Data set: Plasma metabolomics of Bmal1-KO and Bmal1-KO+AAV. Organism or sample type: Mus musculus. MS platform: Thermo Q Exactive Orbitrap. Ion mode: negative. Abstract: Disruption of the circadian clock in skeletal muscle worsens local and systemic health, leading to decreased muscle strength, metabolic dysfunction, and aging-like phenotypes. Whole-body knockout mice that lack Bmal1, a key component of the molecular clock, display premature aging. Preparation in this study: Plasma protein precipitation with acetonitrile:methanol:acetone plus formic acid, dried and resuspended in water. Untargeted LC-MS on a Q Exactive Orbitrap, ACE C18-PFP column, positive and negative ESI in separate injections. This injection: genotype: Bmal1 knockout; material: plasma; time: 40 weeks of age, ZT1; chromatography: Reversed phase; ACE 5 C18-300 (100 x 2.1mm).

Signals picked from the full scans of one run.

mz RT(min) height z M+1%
767.355 0.69 1.5e5 2 61
826.854 0.69 1.5e5 - -
970.814 0.69 1.3e5 - -
775.340 0.69 1.2e5 - -
843.326 0.69 1.1e5 - -
835.340 0.69 1.1e5 2 104
350.894 0.69 1.1e5 - -
756.819 0.69 8.3e5 1 17
824.806 0.69 7.2e5 1 22
892.793 0.69 5.4e5 1 24
732.859 0.69 3.8e5 1 18
834.840 0.69 3.3e5 1 34
774.843 0.69 3.3e5 - -
902.827 0.69 2.7e5 - -
884.806 0.69 2.7e5 - -
908.769 0.69 1.7e5 - -
280.908 0.69 1.7e5 - -
706.854 0.69 1.5e5 - -
801.349 0.69 1.5e5 2 79
936.822 0.69 1.4e5 - -
809.335 0.69 1.3e5 - -
986.788 0.69 1.3e5 - -
858.804 0.69 1.3e5 1 44
945.810 0.69 1.2e5 1 62
733.359 0.69 1.2e5 2 59
976.758 0.69 1.1e5 - -
254.916 0.70 7.7e5 - -
196.947 0.70 7.0e5 - -
186.929 0.70 6.5e5 - -
164.947 0.70 6.3e5 - -
348.895 0.70 4.6e5 - -
850.814 0.70 2.4e5 1 43
554.856 0.70 2.3e5 - -
270.890 0.70 1.7e5 - -
338.878 0.70 1.7e5 - -
730.819 0.70 5.9e5 - -
714.843 0.70 5.2e5 - -
782.828 0.70 4.4e5 1 26
798.805 0.70 4.2e5 - -
610.819 0.70 3.4e5 - -
746.794 0.70 3.2e5 - -
934.784 0.70 2.1e5 - -
130.957 0.70 1.6e5 - -
254.926 0.70 1.6e5 - -
735.835 0.70 1.0e5 - -
662.831 0.70 7.8e5 - -
512.878 0.70 7.3e5 - -
646.855 0.70 7.2e5 - -
96.969 0.70 7.0e5 - -
528.852 0.70 5.9e5 - -
392.877 0.70 5.8e5 - -
164.957 0.70 5.7e5 - -
460.865 0.70 5.2e5 - -
636.824 0.70 4.6e5 - -
652.801 0.70 4.6e5 - -
704.809 0.70 4.1e5 - -
788.775 0.70 2.7e5 - -
694.784 0.70 2.4e5 - -
762.771 0.70 1.9e5 - -
232.944 0.70 1.4e5 - -
830.758 0.70 1.3e5 - -
448.838 0.71 7.9e5 - -
516.826 0.71 7.8e5 - -
568.838 0.71 7.7e5 - -
490.823 0.71 7.6e5 - -
502.849 0.71 7.3e5 - -
324.890 0.71 6.8e5 - -
560.807 0.71 6.0e5 - -
450.836 0.71 5.8e5 - -
584.813 0.71 5.8e5 - -
558.810 0.71 5.7e5 - -
570.836 0.71 5.7e5 - -
518.823 0.71 5.4e5 - -
256.902 0.71 4.2e5 - -
574.784 0.71 4.1e5 - -
352.911 0.71 3.6e5 - -
626.797 0.71 3.2e5 - -
284.924 0.71 2.6e5 - -
146.946 0.71 1.8e5 - -
154.919 0.71 1.6e5 - -
221.999 0.71 1.4e5 - -
232.914 0.71 1.2e5 - -
424.833 0.71 8.7e5 - -
300.884 0.71 7.6e5 - -
380.851 0.71 7.3e5 - -
492.820 0.71 6.9e5 - -
482.792 0.71 6.8e5 - -
382.848 0.71 5.9e5 - -
440.807 0.71 5.8e5 - -
438.809 0.71 5.6e5 - -
508.794 0.71 5.3e5 - -
506.796 0.71 4.7e5 - -
480.794 0.71 4.7e5 - -
566.752 0.71 4.6e5 - -
550.778 0.71 4.3e5 - -
624.711 0.71 4.1e5 - -
548.781 0.71 3.6e5 - -
608.736 0.71 3.0e5 - -
426.828 0.71 2.7e5 - -
186.918 0.71 2.0e5 - -
